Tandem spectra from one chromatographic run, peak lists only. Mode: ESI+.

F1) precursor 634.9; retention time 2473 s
#mz;Abundance
159.0;100.0
227.0;94.3
634.7;47.9
430.9;45.7
261.2;42.1
362.9;42.1
499.4;39.3
205.9;37.9
631.4;37.9
239.5;37.1
501.4;37.1
631.2;35.0
199.2;33.6
395.0;33.6
569.4;33.6
213.2;32.9
218.9;32.9
600.9;32.9

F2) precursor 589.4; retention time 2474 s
#mz;Abundance
520.4;100.0
589.4;50.9
270.2;41.7
587.4;34.0
521.4;31.9
298.3;28.8
586.5;23.5
231.1;19.7
163.1;18.9
368.3;17.9
282.3;17.2
45.6;16.1
97.7;16.1
425.7;16.1
307.3;15.8
387.1;15.8
490.7;15.8
543.4;15.8

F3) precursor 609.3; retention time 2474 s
#mz;Abundance
609.3;100.0
219.2;21.5
607.4;18.4
227.0;17.3
606.9;16.8
302.2;14.4
266.0;14.2
607.5;14.2
226.0;13.1
255.2;12.9
404.2;11.8
497.4;11.8
279.2;11.5
569.0;11.5
607.3;11.5
541.3;11.3
201.0;11.0
201.0;10.5

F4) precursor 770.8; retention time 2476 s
#mz;Abundance
227.0;100.0
634.9;30.9
498.9;28.7
362.9;27.0
766.5;23.8
129.5;23.4
767.6;21.3
728.1;19.5
77.3;18.8
767.5;18.8
91.3;18.1
529.7;18.1
601.4;18.1
766.1;17.7
363.0;17.0
390.9;16.7
431.2;16.7
567.9;16.3

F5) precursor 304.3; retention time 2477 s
#mz;Abundance
304.3;100.0
212.2;21.2
245.8;14.6
86.4;13.9
217.5;13.7
304.1;13.4
181.9;12.4
304.3;11.7
277.2;11.5
67.8;11.0
152.6;10.7
241.1;10.7
245.1;10.7
177.8;10.5
246.9;10.5
304.4;10.5
160.0;10.2
200.2;10.2

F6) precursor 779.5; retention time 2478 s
#mz;Abundance
779.5;100.0
777.6;46.9
520.4;42.1
469.4;37.4
777.5;29.5
777.4;29.0
227.0;28.4
390.4;28.4
746.4;27.4
779.6;25.8
778.0;25.3
211.0;24.7
48.6;23.7
330.9;23.7
774.8;23.7
775.5;23.7
159.0;23.2
776.4;23.2

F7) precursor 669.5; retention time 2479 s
#mz;Abundance
669.5;100.0
649.0;18.6
667.6;18.1
311.3;17.6
73.8;15.5
173.1;14.2
283.3;13.6
666.4;13.6
266.0;13.4
333.3;13.1
667.3;13.1
159.0;12.6
242.9;12.6
488.9;12.3
130.0;12.1
362.9;11.5
294.9;11.3
606.2;11.3

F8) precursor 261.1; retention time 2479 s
#mz;Abundance
261.1;100.0
122.1;25.3
173.9;25.3
163.0;24.2
145.0;21.7
259.0;20.1
261.2;19.6
192.0;19.1
179.0;16.5
150.0;15.5
261.3;7.2
138.0;4.6
248.1;4.6

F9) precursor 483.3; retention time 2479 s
#mz;Abundance
483.4;100.0
481.3;80.0
481.8;45.2
232.2;43.7
234.0;42.2
346.3;41.5
133.1;40.7
188.1;40.7
416.3;40.7
141.1;38.5
481.6;35.5
395.3;31.9
216.9;31.1
414.4;31.1
481.5;31.1
481.8;31.1
483.3;31.1
481.6;30.4

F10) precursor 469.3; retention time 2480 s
#mz;Abundance
469.3;100.0
469.4;67.5
269.0;35.0
266.0;34.5
199.4;31.0
169.0;29.4
469.2;27.4
452.3;26.4
466.4;25.9
204.1;25.4
272.1;25.4
405.3;24.4
257.4;23.9
183.9;22.8
334.2;22.3
425.4;22.3
451.3;22.3
467.3;22.3

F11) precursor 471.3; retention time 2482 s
#mz;Abundance
469.3;100.0
471.3;90.3
266.0;49.7
437.8;44.8
469.4;44.8
227.0;42.7
151.1;39.3
207.0;38.6
395.7;37.2
130.0;34.5
227.2;33.8
269.0;33.8
457.4;33.1
275.1;30.3
432.2;30.3
260.2;29.7
381.3;29.7
137.0;29.0

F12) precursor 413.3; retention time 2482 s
#mz;Abundance
413.3;100.0
276.1;21.7
97.0;19.4
410.5;19.0
345.2;18.6
371.2;18.6
396.4;18.6
413.2;18.2
295.1;17.0
255.7;16.6
325.2;15.8
341.2;15.8
411.3;15.8
411.4;15.8
203.0;15.4
346.3;15.4
368.3;15.4
400.0;15.4

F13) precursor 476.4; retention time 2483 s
#mz;Abundance
476.4;100.0
153.0;91.5
474.4;51.4
457.4;49.3
473.3;46.5
443.2;40.1
474.8;40.1
86.2;39.4
139.0;38.7
474.4;37.3
79.0;36.6
389.3;36.6
474.4;36.6
394.7;35.9
231.1;35.2
473.3;35.2
239.1;33.8
142.1;33.1

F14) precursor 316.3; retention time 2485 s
#mz;Abundance
316.3;100.0
221.1;37.7
316.1;32.3
112.2;28.7
314.2;24.5
189.1;24.0
255.2;24.0
212.0;22.8
228.1;22.8
244.0;22.2
268.1;21.6
231.1;21.0
299.2;19.8
314.2;18.0
261.1;16.2
316.7;11.4
316.6;6.0
199.9;3.0

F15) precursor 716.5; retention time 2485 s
#mz;Abundance
227.0;100.0
716.5;73.3
714.5;69.5
714.0;61.8
713.5;61.1
716.6;59.5
713.5;58.8
716.4;55.0
713.6;46.6
652.4;43.5
330.9;42.0
402.8;42.0
463.3;42.0
383.3;40.5
714.0;39.7
410.6;36.6
554.3;36.6
713.3;36.6

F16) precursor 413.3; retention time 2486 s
#mz;Abundance
413.3;100.0
258.0;30.8
411.3;29.2
146.7;28.6
327.2;27.6
358.4;27.6
86.8;25.4
372.2;24.9
95.6;24.3
413.2;23.8
413.3;23.8
279.0;23.2
301.1;23.2
149.0;21.6
282.4;21.6
343.2;21.1
413.5;20.5
411.3;20.0

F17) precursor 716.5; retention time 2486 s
#mz;Abundance
713.5;100.0
716.6;76.7
713.5;72.6
714.6;58.9
714.0;45.9
579.3;41.8
714.5;37.7
159.8;35.6
144.1;34.9
581.3;34.3
714.5;34.3
133.1;32.9
331.2;32.9
511.6;32.9
696.1;32.9
177.1;32.2
507.9;31.5
496.8;30.8

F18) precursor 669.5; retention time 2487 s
#mz;Abundance
669.5;100.0
227.0;48.5
311.3;40.2
108.6;29.4
80.6;28.4
77.7;27.9
228.0;27.4
128.1;27.0
159.0;26.5
543.1;26.5
666.6;25.5
300.3;24.0
531.2;24.0
310.2;23.5
173.1;22.5
380.9;22.5
387.2;22.5
97.3;21.6

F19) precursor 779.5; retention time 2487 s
#mz;Abundance
779.5;100.0
520.4;19.7
777.5;19.1
570.4;15.2
777.5;15.2
333.9;15.0
604.6;15.0
313.2;13.8
201.6;13.2
606.8;12.6
144.8;12.0
398.9;12.0
646.1;12.0
778.0;12.0
222.0;11.7
370.3;11.7
556.8;11.7
679.9;11.7

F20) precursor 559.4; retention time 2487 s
#mz;Abundance
559.4;100.0
559.3;38.3
216.9;28.7
288.9;28.7
525.3;27.7
288.3;26.6
334.1;25.5
559.1;23.9
555.9;23.4
364.8;22.9
527.3;22.9
191.1;21.8
358.9;21.8
555.3;21.8
215.1;21.3
276.9;21.3
338.4;21.3
494.4;21.3

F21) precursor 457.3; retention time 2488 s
#mz;Abundance
457.3;100.0
455.3;30.2
389.3;20.2
216.9;19.8
321.0;19.5
183.7;18.7
241.1;18.3
367.2;18.3
335.0;17.9
376.9;17.2
222.0;16.8
272.3;16.0
322.3;15.6
349.2;15.3
423.8;15.3
244.2;14.9
365.9;14.9
254.2;14.5

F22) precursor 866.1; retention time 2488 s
#mz;Abundance
866.0;100.0
863.5;78.8
799.5;50.0
362.9;43.2
866.1;42.5
370.2;39.4
555.3;38.7
579.3;37.9
352.0;37.1
413.7;36.4
369.3;34.1
755.8;34.1
255.2;33.3
709.4;33.3
227.0;31.8
443.4;31.8
847.1;31.8
323.9;31.1

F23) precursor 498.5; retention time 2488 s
#mz;Abundance
270.2;100.0
298.3;76.8
227.0;67.5
271.2;26.0
362.9;24.8
498.4;24.8
299.3;20.2
294.9;19.5
272.3;18.8
316.3;17.6
288.3;16.7
256.2;13.7
317.3;13.2
495.6;13.0
227.2;12.3
467.3;12.3
61.3;12.1
72.4;12.1

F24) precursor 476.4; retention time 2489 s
#mz;Abundance
476.4;100.0
58.3;29.6
137.0;26.3
185.1;25.3
307.3;25.3
155.0;24.4
221.1;23.9
299.1;23.0
153.0;22.5
389.2;22.5
47.4;22.1
81.7;22.1
171.0;22.1
271.0;22.1
250.2;21.6
267.3;21.6
474.4;21.6
473.3;20.7

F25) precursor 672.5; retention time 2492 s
#mz;Abundance
669.5;100.0
672.5;90.8
670.5;76.8
437.2;35.7
470.9;29.2
99.7;28.6
133.1;28.1
672.4;27.0
221.1;26.0
413.0;25.4
264.9;24.9
324.8;24.3
535.4;24.3
172.8;23.8
266.0;23.2
363.2;23.2
362.9;22.7
459.3;22.7

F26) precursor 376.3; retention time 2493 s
#mz;Abundance
376.3;100.0
156.1;48.3
376.4;39.8
374.3;36.8
136.7;30.8
307.3;30.8
156.2;27.4
97.1;25.4
309.0;24.9
108.0;24.4
241.0;24.4
209.0;23.4
141.0;22.9
376.4;22.4
60.5;21.4
165.1;21.4
365.2;20.9
265.1;19.9

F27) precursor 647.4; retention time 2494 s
#mz;Abundance
647.4;100.0
226.9;41.1
645.5;37.6
647.5;34.6
645.4;26.2
196.1;25.7
481.9;23.3
227.0;22.8
564.9;22.8
645.4;22.8
440.9;22.3
538.4;22.3
645.5;22.3
610.4;21.8
642.6;21.8
171.1;21.3
307.3;21.3
465.2;21.3

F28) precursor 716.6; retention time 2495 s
#mz;Abundance
716.5;100.0
695.5;90.4
624.8;82.2
178.1;78.1
447.9;78.1
133.1;74.0
174.9;72.6
698.1;72.6
454.2;69.9
444.8;68.5
691.8;68.5
713.7;68.5
713.5;65.8
712.8;63.0
714.0;63.0
73.1;61.7
348.9;61.7
378.0;61.7

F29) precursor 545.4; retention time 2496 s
#mz;Abundance
545.4;100.0
545.4;83.8
543.4;55.1
227.0;36.6
545.3;32.9
543.4;30.1
481.3;25.9
357.3;25.5
205.0;25.0
168.1;24.5
513.3;24.5
542.8;24.5
225.2;23.6
263.1;23.6
545.5;23.6
174.1;23.1
95.4;22.7
378.1;22.7

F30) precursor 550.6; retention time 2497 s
#mz;Abundance
550.6;100.0
298.3;18.2
550.5;7.8
227.0;7.7
547.0;7.7
299.4;6.9
355.1;6.9
417.9;6.8
267.0;6.3
116.5;6.1
412.1;6.1
538.5;6.1
545.5;6.0
221.1;5.8
528.8;5.8
547.5;5.7
345.1;5.6
472.8;5.6

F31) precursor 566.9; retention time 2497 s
#mz;Abundance
362.9;100.0
227.0;91.7
430.9;67.7
270.2;67.1
159.0;57.6
294.9;57.0
498.9;55.7
85.2;41.8
498.5;41.8
565.3;39.2
239.3;38.6
564.7;38.6
382.2;36.7
56.3;34.8
227.2;31.6
222.9;30.4
563.4;30.4
174.0;29.7

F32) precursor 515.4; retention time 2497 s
#mz;Abundance
515.4;100.0
513.4;31.7
513.3;27.9
298.3;26.0
271.0;21.9
133.0;20.4
515.5;20.0
311.1;19.6
459.2;19.6
370.5;19.3
270.2;18.5
364.7;17.7
242.9;17.4
342.8;17.4
310.1;16.6
513.5;16.6
196.0;16.2
227.0;15.8

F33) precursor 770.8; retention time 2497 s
#mz;Abundance
227.0;100.0
566.9;51.2
766.5;39.0
498.9;30.5
362.9;28.1
121.8;21.5
174.7;21.5
634.9;21.5
723.1;19.9
768.5;19.9
767.5;19.5
430.9;18.7
155.2;18.3
205.1;18.3
584.4;18.3
414.0;17.9
565.5;17.9
767.5;17.9

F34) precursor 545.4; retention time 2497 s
#mz;Abundance
545.4;100.0
543.4;50.3
270.2;41.4
298.3;39.6
545.3;39.6
271.0;30.8
179.2;30.2
343.2;30.2
425.2;27.2
427.8;27.2
246.1;26.6
378.4;26.6
179.0;26.0
117.0;25.4
141.1;25.4
147.1;25.4
171.1;25.4
504.3;24.9

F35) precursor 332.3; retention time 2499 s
#mz;Abundance
332.3;100.0
151.4;32.5
72.0;30.0
313.3;28.5
188.1;25.5
198.0;24.5
130.0;24.0
332.2;23.5
260.2;23.0
166.3;22.5
240.3;22.5
332.3;22.5
123.9;21.0
330.3;21.0
135.1;19.5
147.9;19.5
265.0;18.0
274.0;18.0

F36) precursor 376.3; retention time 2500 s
#mz;Abundance
376.3;100.0
376.1;14.6
258.5;13.0
106.0;12.5
374.3;12.3
159.0;11.7
370.0;11.7
335.3;11.5
376.3;11.5
376.4;11.2
309.3;11.0
313.5;11.0
374.3;11.0
176.0;10.7
341.3;10.7
373.3;10.7
156.1;10.4
193.1;10.2

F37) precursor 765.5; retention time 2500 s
#mz;Abundance
765.5;100.0
430.9;21.2
227.0;14.8
427.3;12.6
761.6;12.6
627.4;11.7
674.0;11.5
159.0;11.1
763.5;10.5
294.2;9.9
362.9;9.5
762.5;9.3
195.3;9.1
218.9;9.1
423.2;9.1
498.9;9.1
390.3;8.9
763.5;8.9

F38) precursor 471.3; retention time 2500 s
#mz;Abundance
471.3;100.0
469.3;47.2
469.4;35.4
469.8;24.7
137.0;22.2
227.0;21.9
267.0;21.5
189.1;20.5
310.2;19.4
399.7;19.1
171.0;18.1
266.0;18.1
391.3;16.3
202.1;16.0
151.9;15.3
431.3;15.3
270.3;14.9
401.9;14.2

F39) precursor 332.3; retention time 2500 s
#mz;Abundance
332.3;100.0
203.1;20.0
266.0;17.9
291.3;17.2
330.3;15.5
247.1;14.8
225.0;14.5
332.1;14.5
45.0;14.1
161.0;14.1
289.7;14.1
291.2;14.1
332.3;13.8
172.5;13.5
253.0;12.8
292.3;12.4
163.1;12.1
129.3;11.4

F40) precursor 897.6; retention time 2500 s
#mz;Abundance
897.6;100.0
226.9;35.3
860.7;32.5
895.5;28.6
897.7;23.5
846.2;22.0
624.8;21.6
865.6;21.2
376.3;20.8
453.4;20.8
812.9;20.4
824.4;20.4
894.6;20.4
230.9;20.0
270.3;20.0
520.5;18.4
753.5;18.4
817.1;18.4

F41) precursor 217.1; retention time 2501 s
#mz;Abundance
217.1;100.0
47.3;29.2
182.1;29.2
64.0;28.5
121.1;24.3
170.1;24.3
174.1;22.2
215.0;22.2
151.0;15.3
149.0;13.2
212.6;4.2

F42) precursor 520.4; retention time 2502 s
#mz;Abundance
520.4;100.0
298.3;75.0
270.2;50.5
299.3;28.8
271.2;17.8
105.1;10.5
518.4;9.4
517.4;9.0
270.7;8.1
518.7;7.8
297.1;7.7
315.2;7.5
520.5;7.5
340.2;7.1
269.2;7.0
279.9;7.0
517.3;7.0
333.1;6.6

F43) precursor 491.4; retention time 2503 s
#mz;Abundance
288.9;100.0
491.4;98.7
423.2;85.5
489.3;76.3
453.4;71.0
425.4;69.7
122.1;67.1
224.9;64.5
306.1;64.5
150.9;61.9
188.6;61.9
226.9;61.9
489.4;61.9
430.4;60.5
489.8;60.5
427.3;59.2
132.9;57.9
288.0;57.9

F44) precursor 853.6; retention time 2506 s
#mz;Abundance
853.6;100.0
159.0;38.4
141.1;30.3
822.0;27.5
851.7;26.4
283.3;20.1
258.8;19.7
721.5;18.0
47.3;17.2
419.3;17.2
689.3;17.2
243.9;16.9
379.9;16.9
158.1;16.6
227.2;16.6
101.7;15.8
852.0;15.8
311.9;15.5

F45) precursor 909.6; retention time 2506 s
#mz;Abundance
909.6;100.0
430.9;69.9
362.9;60.8
770.8;54.2
227.0;53.6
909.6;49.0
302.3;33.3
844.0;33.3
561.0;32.7
702.9;32.7
294.9;32.0
907.1;31.4
284.3;30.1
909.9;30.1
905.5;29.4
159.0;28.8
629.9;28.8
905.8;28.8

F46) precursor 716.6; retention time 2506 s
#mz;Abundance
716.5;100.0
713.5;84.7
584.4;82.4
712.4;82.4
647.5;68.2
135.1;63.5
283.3;63.5
713.6;60.0
716.9;60.0
678.9;57.7
533.9;56.5
298.3;55.3
443.9;55.3
473.3;55.3
601.5;54.1
503.3;52.9
518.4;52.9
133.1;51.8

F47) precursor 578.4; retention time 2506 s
#mz;Abundance
578.4;100.0
578.7;60.7
576.4;57.1
575.4;47.0
575.5;46.4
511.4;40.5
575.4;38.1
578.5;36.9
242.9;31.0
355.1;30.3
477.9;29.8
576.5;29.8
189.1;29.2
281.2;29.2
443.4;28.6
576.4;28.0
334.9;27.4
159.0;26.8

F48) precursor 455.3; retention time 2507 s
#mz;Abundance
455.3;100.0
437.4;82.6
254.3;63.9
211.1;40.0
436.4;38.1
354.7;37.4
366.8;34.8
164.4;31.6
262.1;31.6
119.0;30.3
453.4;30.3
170.1;29.0
272.3;29.0
333.8;29.0
455.2;29.0
452.8;28.4
379.9;27.7
407.9;27.7

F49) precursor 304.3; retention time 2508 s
#mz;Abundance
304.3;100.0
302.2;21.4
168.4;20.0
213.2;17.6
249.2;16.9
286.1;16.3
302.1;15.9
80.5;15.6
304.2;15.3
212.2;14.9
75.9;14.6
291.1;14.6
166.0;13.9
190.1;13.9
92.1;13.2
94.1;13.2
304.3;12.5
159.4;11.9

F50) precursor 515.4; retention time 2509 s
#mz;Abundance
515.4;100.0
513.4;23.8
515.3;23.5
226.9;21.6
270.2;21.0
242.9;18.6
460.3;18.6
133.1;17.1
143.3;16.5
281.9;16.5
479.1;15.9
513.3;15.6
495.4;14.6
75.5;14.3
513.4;14.3
493.1;14.0
210.6;13.7
400.9;13.7

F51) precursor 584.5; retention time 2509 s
#mz;Abundance
584.5;100.0
226.9;84.1
581.0;75.6
146.1;73.2
482.8;67.1
517.0;64.6
584.4;62.2
270.2;61.0
500.9;57.3
539.2;57.3
299.1;56.1
485.3;52.4
433.0;51.2
50.4;50.0
361.9;50.0
581.4;50.0
231.2;48.8
329.7;48.8

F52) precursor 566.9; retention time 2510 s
#mz;Abundance
159.0;100.0
227.0;83.2
362.9;73.5
430.9;55.2
564.5;31.3
565.3;28.7
564.4;27.2
294.9;25.4
270.2;23.9
298.3;23.1
497.4;22.8
109.6;20.5
175.8;20.2
392.9;19.4
458.8;19.4
128.9;18.7
303.0;18.7
316.3;18.3

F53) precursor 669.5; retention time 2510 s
#mz;Abundance
669.5;100.0
600.9;22.9
313.2;22.6
216.9;18.7
667.6;17.7
260.1;16.4
459.3;16.1
294.9;15.7
146.1;15.1
538.4;15.1
569.4;14.4
669.2;14.4
311.3;14.1
112.1;13.8
618.4;13.8
484.7;13.4
531.3;13.4
151.2;13.1

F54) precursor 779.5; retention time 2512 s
#mz;Abundance
779.5;100.0
777.5;41.3
228.9;31.7
307.3;31.1
643.8;30.5
397.2;29.9
150.2;28.7
436.9;28.7
739.8;28.1
114.2;27.5
159.0;27.0
744.5;27.0
777.5;27.0
307.3;26.3
714.5;26.3
227.2;25.8
369.2;25.8
776.5;25.8

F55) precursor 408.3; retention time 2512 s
#mz;Abundance
250.2;100.0
221.2;64.1
222.2;36.3
266.2;28.6
150.1;26.5
251.2;26.5
164.1;24.9
362.3;24.5
269.2;22.9
406.3;22.9
220.2;22.4
238.2;22.0
136.1;21.6
151.0;20.4
206.2;20.4
362.3;19.2
223.2;18.8
278.1;18.8

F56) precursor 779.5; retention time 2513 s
#mz;Abundance
779.5;100.0
779.6;78.3
497.4;42.1
761.3;42.1
402.0;41.5
776.5;40.8
777.5;39.5
566.8;37.5
130.0;34.2
603.3;32.9
169.2;32.2
287.2;31.6
509.0;31.6
305.2;30.3
777.0;30.3
480.8;29.6
269.0;29.0
307.3;29.0

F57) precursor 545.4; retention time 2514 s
#mz;Abundance
545.4;100.0
408.3;12.5
543.4;10.4
545.3;10.4
250.2;9.0
545.5;8.1
406.4;7.6
221.2;7.4
270.2;7.0
543.5;7.0
266.2;6.9
430.9;6.6
237.2;6.2
328.2;6.2
407.3;6.2
109.1;5.8
113.1;5.8
141.1;5.7

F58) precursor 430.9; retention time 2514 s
#mz;Abundance
227.0;100.0
159.0;20.8
429.3;14.9
108.9;13.3
329.2;13.3
323.8;12.9
151.0;12.2
429.2;12.2
54.8;12.0
218.6;11.7
391.4;11.3
193.0;11.1
431.3;10.9
179.6;10.6
428.3;10.4
237.0;10.2
431.3;9.8
221.1;9.5

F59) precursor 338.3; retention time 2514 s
#mz;Abundance
338.3;100.0
321.3;32.0
97.1;20.3
322.3;19.9
246.4;19.5
170.2;16.9
320.2;16.9
139.1;16.5
268.1;16.5
303.3;16.5
71.4;15.8
296.3;15.8
336.3;15.8
76.9;15.4
218.7;15.4
305.7;15.4
146.1;15.0
149.1;15.0

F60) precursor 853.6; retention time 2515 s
#mz;Abundance
853.6;100.0
141.1;57.0
852.0;50.0
823.0;41.9
852.1;33.9
790.5;30.6
666.7;29.6
853.7;29.6
227.0;28.0
431.2;28.0
773.5;28.0
159.0;27.4
250.2;26.3
776.8;26.3
408.3;25.8
398.1;24.7
401.9;24.2
605.5;24.2

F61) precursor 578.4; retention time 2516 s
#mz;Abundance
578.4;100.0
575.4;91.8
578.7;64.0
575.4;46.9
576.4;46.3
575.5;44.9
141.1;40.8
376.3;40.8
578.3;35.4
463.4;34.7
443.4;33.3
531.4;32.0
576.4;32.0
445.4;31.3
223.1;30.6
152.1;29.2
395.5;29.2
298.9;28.6

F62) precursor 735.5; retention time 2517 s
#mz;Abundance
735.5;100.0
226.9;24.7
732.5;24.0
271.0;19.0
435.2;17.0
735.6;15.3
605.9;14.7
236.2;14.0
220.2;13.7
732.8;13.7
443.2;13.3
362.9;13.0
433.7;13.0
435.9;13.0
635.4;13.0
699.5;13.0
731.5;13.0
633.4;12.7

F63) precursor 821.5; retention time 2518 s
#mz;Abundance
821.5;100.0
819.5;43.8
821.6;43.3
255.2;38.0
821.9;32.1
446.2;31.0
482.2;31.0
391.9;30.0
408.3;29.4
276.2;28.9
353.2;27.3
253.2;24.6
227.0;24.1
432.9;24.1
540.4;24.1
793.5;22.5
479.2;21.4
789.9;21.4

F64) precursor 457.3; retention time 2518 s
#mz;Abundance
457.3;100.0
455.3;56.1
457.3;47.2
455.3;43.4
304.7;30.8
94.3;30.2
235.0;29.7
417.3;29.7
226.2;25.8
217.1;25.3
91.1;24.2
389.3;24.2
92.7;23.6
332.1;23.6
455.3;23.6
151.1;23.1
155.2;23.1
137.1;22.5

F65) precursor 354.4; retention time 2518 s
#mz;Abundance
354.4;100.0
300.2;21.5
318.3;21.1
331.3;20.3
313.3;19.1
242.1;18.7
352.2;17.9
119.1;17.5
276.1;17.5
200.1;16.3
333.3;15.0
317.3;14.6
354.3;14.6
320.2;14.2
352.3;14.2
334.3;13.4
352.3;13.4
210.7;13.0

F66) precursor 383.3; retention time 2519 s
#mz;Abundance
383.3;100.0
381.3;76.1
97.4;43.4
215.0;41.6
317.2;41.6
179.4;40.7
137.0;39.8
315.2;39.8
61.2;38.9
381.2;38.1
49.1;37.2
313.2;37.2
315.3;37.2
383.3;37.2
253.8;31.0
296.2;31.0
313.1;29.2
383.4;29.2

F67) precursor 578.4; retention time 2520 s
#mz;Abundance
578.4;100.0
576.4;67.0
578.7;54.8
575.4;46.8
575.4;46.8
576.4;42.6
575.9;32.4
236.2;27.1
100.1;26.6
466.3;26.1
162.1;23.9
575.7;22.9
578.3;22.3
545.4;21.8
545.4;21.8
576.0;21.8
412.3;21.3
574.4;21.3

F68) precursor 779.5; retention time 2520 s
#mz;Abundance
779.5;100.0
777.5;90.4
778.0;57.0
708.6;47.4
226.9;41.5
700.4;41.5
746.5;39.3
506.8;38.5
685.1;38.5
406.3;37.0
596.9;37.0
709.4;36.3
170.0;35.5
235.1;35.5
776.6;35.5
647.4;34.8
670.9;34.8
248.1;34.1

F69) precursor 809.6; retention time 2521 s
#mz;Abundance
809.6;100.0
230.2;16.8
606.4;16.8
364.4;15.6
725.5;15.3
226.9;15.0
628.8;14.7
265.9;14.2
255.2;13.9
807.5;13.6
807.6;13.3
137.1;13.0
229.0;13.0
809.7;13.0
401.1;12.7
579.3;12.7
808.0;12.7
289.2;12.4

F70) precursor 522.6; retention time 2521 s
#mz;Abundance
522.6;100.0
520.4;58.4
299.3;28.5
270.2;22.1
271.3;20.7
522.2;15.8
394.0;13.4
298.3;12.6
378.4;12.4
490.8;12.4
300.1;12.2
299.0;11.7
51.2;11.4
159.0;11.4
232.5;11.4
249.2;11.2
171.9;10.9
270.3;10.7

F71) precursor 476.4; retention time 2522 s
#mz;Abundance
476.4;100.0
137.0;73.8
171.0;73.1
221.2;59.1
153.0;56.4
250.2;55.7
473.3;49.7
474.8;49.0
473.4;42.3
435.3;38.9
195.1;37.6
221.1;37.6
121.0;36.9
90.8;35.6
158.0;35.6
461.7;34.9
266.2;34.2
286.7;33.5

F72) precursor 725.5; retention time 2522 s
#mz;Abundance
725.5;100.0
601.5;24.1
227.0;21.9
723.5;20.2
673.9;16.6
66.0;14.4
218.1;13.9
367.9;13.9
131.1;13.6
723.5;13.3
354.9;12.7
625.4;12.7
679.4;12.7
628.0;12.5
719.8;12.5
197.0;12.2
403.3;12.2
722.5;12.2

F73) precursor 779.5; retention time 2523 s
#mz;Abundance
779.5;100.0
777.6;69.9
556.8;44.1
777.5;38.5
776.5;37.8
624.3;37.1
744.9;37.1
131.1;36.4
284.1;36.4
227.0;35.0
498.4;33.6
763.5;33.6
307.3;32.9
195.1;32.2
234.2;32.2
362.9;32.2
159.0;31.5
541.0;30.8

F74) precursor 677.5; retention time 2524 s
#mz;Abundance
677.5;100.0
362.9;8.0
226.9;7.8
675.5;7.1
503.3;6.0
609.3;6.0
133.0;5.7
227.0;5.7
245.5;5.7
677.6;5.5
269.0;5.1
174.1;4.8
236.2;4.8
306.2;4.8
675.7;4.8
618.2;4.7
361.6;4.6
469.9;4.6

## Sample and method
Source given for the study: mouse
Instrument: maXis
Data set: Autism MIA mouse model 20140808
Tags: proteomics
